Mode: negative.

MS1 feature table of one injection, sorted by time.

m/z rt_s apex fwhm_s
184.895 5 8.1e0 13
404.712 6 7.1e0 9
299.792 9 1.5e1 9
145.897 11 1.0e1 13
270.872 12 7.1e0 7
342.866 12 6.1e0 7
220.833 13 1.5e1 15
188.889 13 1.1e1 8
556.638 13 5.1e0 10
390.845 14 1.4e1 8
450.676 14 8.1e0 7
303.787 15 1.7e1 17
310.793 16 1.4e1 14
447.669 17 4.1e0 12
143.902 19 1.2e1 17
308.875 19 5.1e0 7
295.756 19 4.1e0 9
320.756 20 8.1e0 8
214.831 20 8.0e0 9
217.831 21 1.4e1 17
448.689 21 1.0e1 4
184.890 21 7.1e0 6
247.946 22 1.6e1 6
145.902 22 1.5e1 9
309.799 22 1.4e1 6
481.703 22 5.1e0 9
216.829 24 6.1e0 6
116.933 26 6.1e0 18
237.872 27 8.1e0 6
190.890 28 1.1e1 12
262.825 28 9.1e0 9
378.714 29 9.1e0 8
189.891 30 6.1e0 11
116.927 30 6.1e0 10
453.752 30 6.1e0 6
307.873 30 5.1e0 10
306.786 32 1.9e1 8
322.750 35 6.1e0 9
115.925 35 5.1e0 8
294.808 36 5.1e0 5
144.900 38 1.7e1 13
299.789 39 1.1e1 4
188.886 39 9.0e0 13
346.940 62 1.5e1 6
286.914 65 1.6e1 7
161.897 69 1.7e1 9
199.905 71 1.3e1 5
240.865 74 1.6e1 12
667.977 78 1.4e1 8
144.899 80 1.2e1 6
145.017 81 1.6e1 8
539.960 82 1.6e1 6
546.837 84 1.3e1 5
616.899 86 1.7e1 10
148.901 86 8.6e0 9
403.955 87 1.6e1 10
144.901 94 1.1e1 9
190.890 95 9.9e0 6
478.843 96 9.1e0 9
347.940 99 1.3e1 4
483.808 99 5.1e0 9
501.868 100 1.6e1 6
148.902 101 1.0e1 10
142.901 105 1.0e1 9
143.898 105 1.0e1 7
247.940 107 1.8e1 19
240.869 109 7.1e0 9
719.015 111 1.5e1 7
638.036 112 1.4e1 6
773.223 114 1.2e1 9
304.789 118 1.5e1 13
305.786 119 1.5e1 11
144.899 121 1.8e1 40
140.903 122 1.2e1 14
238.874 122 1.0e1 9
190.892 124 1.5e1 20
627.679 125 1.0e1 7
303.789 127 1.5e1 13
394.840 127 1.1e1 6
102.935 130 9.1e0 6
188.890 134 9.1e0 9
190.887 135 9.8e0 9
586.094 136 1.4e1 5
302.781 136 1.3e1 10
647.807 137 5.3e0 9
140.900 138 1.8e1 22
307.788 138 1.0e1 9
143.897 139 1.6e1 15
300.792 139 1.3e1 6
116.930 139 9.1e0 13
234.877 143 1.1e1 6
301.780 143 9.5e0 9
401.795 143 6.1e0 8
448.820 144 5.1e0 10
237.869 150 6.6e0 5
436.043 151 1.8e1 12
396.017 151 1.4e1 3
190.890 151 1.2e1 12
240.870 151 1.1e1 15
186.887 151 4.1e0 7
